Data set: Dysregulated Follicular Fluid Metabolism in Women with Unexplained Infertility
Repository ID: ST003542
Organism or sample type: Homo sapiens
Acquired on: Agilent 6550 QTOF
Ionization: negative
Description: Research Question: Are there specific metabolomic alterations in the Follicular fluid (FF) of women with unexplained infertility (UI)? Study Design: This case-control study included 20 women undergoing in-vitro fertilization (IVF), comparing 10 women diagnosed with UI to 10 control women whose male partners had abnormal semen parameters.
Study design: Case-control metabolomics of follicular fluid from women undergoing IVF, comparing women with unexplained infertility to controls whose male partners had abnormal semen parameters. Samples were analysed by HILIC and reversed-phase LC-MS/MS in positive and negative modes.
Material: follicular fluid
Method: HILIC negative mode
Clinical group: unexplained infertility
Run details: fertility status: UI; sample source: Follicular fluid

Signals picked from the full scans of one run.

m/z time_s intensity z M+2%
156.9542 1335 4.5e2 - -
158.9781 1336 6.2e2 - -
343.9957 1337 6.1e2 - -
150.9820 1339 5.4e2 - -
196.9089 1339 5.0e2 - -
152.8827 1339 4.9e2 - -
148.9471 1339 4.7e2 - -
279.8568 1339 3.7e2 - -
229.8726 1340 5.6e2 - -
312.8806 1340 5.4e2 - -
303.0530 1341 3.9e2 - -
127.0022 1341 3.3e2 - -
166.9231 1342 1.1e3 - -
182.9545 1342 7.3e2 - -
203.8421 1342 4.5e2 - -
123.0083 1342 4.1e2 - -
131.8896 1342 3.8e2 - -
143.8636 1343 5.4e2 - -
154.9607 1344 6.1e2 - -
248.9725 1344 4.8e2 - -
181.8380 1345 5.5e2 - -
171.0200 1345 4.3e2 - -
198.9083 1345 4.3e2 - -
179.8226 1345 3.8e2 - -
253.8244 1345 3.7e2 - -
143.8667 1346 7.3e2 - -
181.8964 1346 5.1e2 - -
132.8845 1347 1.0e3 - -
130.9654 1347 6.0e2 - -
610.0591 1347 4.0e2 - -
220.9836 1347 3.7e2 - -
116.9939 1347 2.8e2 - -
185.8776 1348 5.5e2 - -
116.9243 1349 5.1e2 - -
186.9139 1349 3.9e2 - -
247.0381 1351 8.8e2 - -
314.8795 1351 5.8e2 - -
112.9054 1351 5.0e2 - -
283.2633 1352 7.5e2 - -
206.9402 1352 2.7e2 - -
